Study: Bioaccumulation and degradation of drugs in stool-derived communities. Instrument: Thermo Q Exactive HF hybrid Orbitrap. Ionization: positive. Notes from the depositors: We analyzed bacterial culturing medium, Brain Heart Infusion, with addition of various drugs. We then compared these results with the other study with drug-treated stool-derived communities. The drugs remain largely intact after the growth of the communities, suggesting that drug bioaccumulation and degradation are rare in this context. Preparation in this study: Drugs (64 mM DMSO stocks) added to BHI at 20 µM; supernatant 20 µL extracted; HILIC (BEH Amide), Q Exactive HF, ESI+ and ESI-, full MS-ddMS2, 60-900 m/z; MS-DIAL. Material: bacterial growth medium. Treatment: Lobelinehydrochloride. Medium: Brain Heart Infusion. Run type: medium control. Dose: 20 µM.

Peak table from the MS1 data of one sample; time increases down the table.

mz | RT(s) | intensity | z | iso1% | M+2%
287.0697 | 97 | 4.4e5 | - | - | -
236.1645 | 97 | 4.2e5 | - | - | -
195.1493 | 98 | 1.3e6 | 1 | 15 | -
209.1285 | 98 | 1.0e6 | - | - | -
232.1446 | 98 | 8.4e5 | - | - | -
343.0589 | 98 | 8.1e5 | - | - | -
539.1800 | 98 | 6.8e5 | - | - | -
374.1745 | 98 | 6.7e5 | - | - | -
135.6180 | 98 | 5.9e5 | - | - | -
136.5078 | 98 | 5.5e5 | - | - | -
321.1480 | 98 | 4.5e5 | - | - | -
250.1287 | 98 | 4.0e5 | - | - | -
592.2955 | 98 | 3.9e5 | - | - | -
315.1451 | 98 | 1.3e6 | 1 | 33 | -
197.1285 | 98 | 1.3e6 | - | - | -
212.1282 | 98 | 1.2e6 | - | - | -
119.0354 | 98 | 1.2e6 | - | - | -
284.1606 | 98 | 9.3e5 | - | - | -
60.7828 | 98 | 7.3e5 | - | - | -
376.1868 | 98 | 6.4e5 | - | - | -
364.2233 | 98 | 6.1e5 | - | - | -
60.7838 | 98 | 5.7e5 | - | - | -
384.0853 | 98 | 5.3e5 | - | - | -
345.2135 | 98 | 4.6e5 | - | - | -
244.1311 | 98 | 4.5e5 | - | - | -
188.1645 | 98 | 4.5e5 | - | - | -
84.0451 | 98 | 3.6e5 | - | - | -
331.2241 | 98 | 3.6e5 | - | - | -
126.0663 | 98 | 3.3e5 | - | - | -
195.1129 | 99 | 2.0e6 | - | - | -
140.0819 | 99 | 1.9e6 | - | - | -
116.1436 | 99 | 1.9e6 | - | - | -
507.2430 | 99 | 1.3e6 | 1 | 23 | -
227.1502 | 99 | 1.2e6 | - | - | -
338.0798 | 99 | 1.2e6 | - | - | -
360.2130 | 99 | 7.4e5 | - | - | -
271.1656 | 99 | 7.3e5 | - | - | -
439.2553 | 99 | 6.9e5 | - | - | -
235.9867 | 99 | 6.8e5 | - | - | -
103.0545 | 99 | 6.3e5 | - | - | -
158.0926 | 99 | 5.8e5 | - | - | -
383.1675 | 99 | 4.3e5 | - | - | -
117.0660 | 99 | 4.3e5 | - | - | -
146.0965 | 99 | 4.0e5 | - | - | -
293.1473 | 99 | 3.4e5 | - | - | -
222.1489 | 99 | 3.3e5 | - | - | -
354.1345 | 99 | 3.5e6 | 1 | 13 | -
165.1024 | 99 | 1.6e6 | - | - | -
428.2144 | 99 | 1.1e6 | 1 | 24 | -
179.1179 | 99 | 8.9e5 | - | - | -
155.1179 | 99 | 8.6e5 | - | - | -
275.1602 | 99 | 7.2e5 | - | - | -
115.0868 | 99 | 6.9e5 | - | - | -
265.1172 | 99 | 6.5e5 | - | - | -
285.1442 | 99 | 6.2e5 | - | - | -
96.0448 | 99 | 4.1e5 | - | - | -
352.1730 | 99 | 4.0e5 | - | - | -
538.3238 | 99 | 3.6e5 | - | - | -
482.1337 | 99 | 3.5e5 | - | - | -
98.0716 | 99 | 3.5e5 | - | - | -
119.0687 | 99 | 3.4e5 | - | - | -
314.1711 | 99 | 3.3e5 | - | - | -
340.1691 | 99 | 7.6e5 | 1 | 28 | -
116.1072 | 99 | 6.3e5 | - | - | -
536.3080 | 99 | 4.5e5 | - | - | -
244.1182 | 99 | 3.6e5 | - | - | -
461.2067 | 99 | 3.1e5 | - | - | -
136.0699 | 100 | 9.8e5 | - | - | -
541.1231 | 100 | 6.8e5 | - | - | -
137.0376 | 100 | 6.1e5 | - | - | -
99.0556 | 100 | 4.7e5 | - | - | -
314.1470 | 100 | 4.3e5 | - | - | -
379.1727 | 100 | 3.3e6 | 1 | 15 | -
97.0764 | 100 | 2.7e6 | - | - | -
229.1184 | 100 | 2.4e6 | 1 | 14 | -
169.0609 | 100 | 2.4e6 | 1 | 8 | -
258.1350 | 100 | 1.5e6 | - | - | -
113.1076 | 100 | 9.3e5 | - | - | -
241.0618 | 100 | 8.5e5 | - | - | -
189.1135 | 100 | 6.0e5 | - | - | -
457.2657 | 100 | 5.3e5 | - | - | -
281.0335 | 100 | 5.1e5 | - | - | -
247.0748 | 100 | 3.8e5 | - | - | -
159.0278 | 101 | 4.2e6 | 1 | 8 | -
217.1184 | 101 | 1.1e6 | - | - | -
345.0018 | 101 | 1.0e6 | - | - | -
245.0770 | 101 | 8.7e5 | - | - | -
415.1980 | 101 | 6.0e5 | - | - | -
253.1549 | 101 | 4.6e5 | - | - | -
211.0901 | 101 | 4.2e5 | - | - | -
264.1377 | 101 | 3.5e5 | - | - | -
273.0845 | 101 | 4.5e6 | 1 | 7 | -
222.1126 | 101 | 3.2e6 | 1 | 13 | -
155.0816 | 101 | 2.4e6 | - | - | -
113.0348 | 101 | 2.2e6 | - | - | -
295.0665 | 101 | 1.2e6 | - | - | -
236.9707 | 101 | 1.0e6 | - | - | -
175.0018 | 101 | 9.2e5 | - | - | -
215.1024 | 101 | 6.5e5 | - | - | -
355.1185 | 101 | 5.5e5 | - | - | -
147.1130 | 101 | 3.8e5 | - | - | -
324.2283 | 101 | 3.2e5 | - | - | -
74.0969 | 101 | 4.2e6 | - | - | -
138.0429 | 101 | 2.9e6 | - | - | -
278.1136 | 101 | 2.9e6 | 1 | 14 | -
102.1029 | 101 | 2.6e6 | - | - | -
118.1229 | 101 | 1.8e6 | - | - | -
192.1595 | 101 | 1.1e6 | - | - | -
128.0820 | 101 | 9.6e5 | - | - | -
170.0925 | 101 | 8.3e5 | - | - | -
171.1128 | 101 | 7.0e5 | - | - | -
216.1019 | 101 | 6.3e5 | - | - | -
277.9972 | 101 | 6.1e5 | - | - | -
340.0228 | 101 | 5.4e5 | - | - | -
89.5072 | 101 | 4.6e5 | - | - | -
110.0352 | 101 | 3.9e5 | - | - | -
612.3504 | 101 | 3.6e5 | - | - | -
83.0608 | 102 | 3.1e6 | - | - | -
213.1235 | 102 | 1.6e6 | - | - | -
486.1769 | 102 | 1.0e6 | - | - | -
182.1038 | 102 | 7.8e5 | - | - | -
267.1705 | 102 | 7.5e5 | - | - | -
346.1873 | 102 | 5.0e5 | - | - | -
272.1606 | 102 | 5.0e5 | - | - | -
210.1351 | 102 | 4.2e5 | - | - | -
135.1017 | 102 | 3.5e5 | - | - | -
282.1545 | 102 | 3.4e5 | - | - | -
510.2307 | 102 | 3.2e5 | - | - | -
111.0556 | 102 | 3.2e6 | - | - | -
100.1124 | 102 | 2.0e6 | - | - | -
211.1442 | 102 | 1.2e6 | - | - | -
225.1598 | 102 | 9.0e5 | - | - | -
302.1138 | 102 | 9.0e5 | - | - | -
161.1074 | 102 | 6.8e5 | - | - | -
163.0866 | 102 | 6.1e5 | - | - | -
451.1607 | 102 | 6.0e5 | - | - | -
163.0602 | 102 | 5.8e5 | - | - | -
297.1457 | 102 | 5.3e5 | - | - | -
165.0790 | 102 | 4.5e5 | - | - | -
221.1284 | 102 | 4.0e5 | - | - | -
120.0558 | 103 | 2.6e6 | - | - | -
116.1435 | 103 | 2.2e6 | - | - | -
144.0809 | 103 | 2.2e6 | - | - | -
254.1234 | 103 | 2.1e6 | - | - | -
284.1395 | 103 | 2.0e6 | - | - | -
458.0618 | 103 | 1.2e6 | - | - | -
259.0791 | 103 | 8.6e5 | - | - | -
237.0968 | 103 | 6.3e5 | - | - | -
87.0921 | 103 | 5.6e5 | - | - | -
185.1285 | 103 | 5.3e5 | - | - | -
566.0931 | 103 | 5.3e5 | - | - | -
145.0608 | 103 | 5.0e5 | - | - | -
101.0343 | 103 | 3.2e5 | - | - | -
219.1744 | 103 | 3.2e5 | - | - | -
67.0264 | 103 | 4.1e6 | - | - | -
146.0714 | 103 | 3.2e6 | 1 | 9 | -
81.0175 | 103 | 2.3e6 | - | - | -
156.1384 | 103 | 6.1e5 | - | - | -
301.1547 | 103 | 5.6e5 | - | - | -
279.1593 | 103 | 5.5e5 | - | - | -
136.0217 | 103 | 4.6e5 | - | - | -
230.1288 | 103 | 4.2e5 | - | - | -
146.0925 | 103 | 4.1e5 | - | - | -
80.0500 | 103 | 4.0e5 | - | - | -
243.1165 | 103 | 3.8e5 | - | - | -
150.0584 | 103 | 3.4e5 | - | - | -
368.0290 | 103 | 2.9e6 | - | - | -
363.0500 | 103 | 2.4e6 | - | - | -
589.1200 | 103 | 1.3e6 | - | - | -
350.1559 | 103 | 1.1e6 | - | - | -
467.2001 | 103 | 9.9e5 | - | - | -
149.0234 | 103 | 8.3e5 | - | - | -
67.2761 | 103 | 6.7e5 | - | - | -
144.1132 | 103 | 6.0e5 | - | - | -
213.1347 | 103 | 5.8e5 | - | - | -
212.0742 | 103 | 4.4e5 | - | - | -
131.0605 | 103 | 3.2e5 | - | - | -
128.1072 | 104 | 3.9e6 | - | - | -
160.1081 | 104 | 1.9e6 | - | - | -
313.1621 | 104 | 1.1e6 | - | - | -
107.0706 | 104 | 1.0e6 | - | - | -
113.7244 | 104 | 8.5e5 | - | - | -
130.1592 | 104 | 7.4e5 | - | - | -
274.2742 | 104 | 6.8e5 | - | - | -
67.2772 | 104 | 4.9e5 | - | - | -
125.1075 | 104 | 4.3e5 | - | - | -
136.0757 | 104 | 1.0e6 | - | - | -
217.1073 | 104 | 4.3e5 | - | - | -
210.0585 | 104 | 3.7e5 | - | - | -
522.1031 | 105 | 2.0e6 | 1 | 23 | -
213.0869 | 105 | 1.5e6 | - | - | -
201.0871 | 105 | 1.1e6 | - | - | -
327.0082 | 105 | 9.5e5 | - | - | -
89.0601 | 105 | 7.1e5 | - | - | -
139.1230 | 105 | 5.9e5 | - | - | -
216.0855 | 105 | 2.1e6 | - | - | -
435.0823 | 105 | 1.7e6 | - | - | -
186.1238 | 105 | 9.3e5 | - | - | -
124.0758 | 105 | 7.4e5 | - | - | -
635.1620 | 105 | 6.5e5 | - | - | -
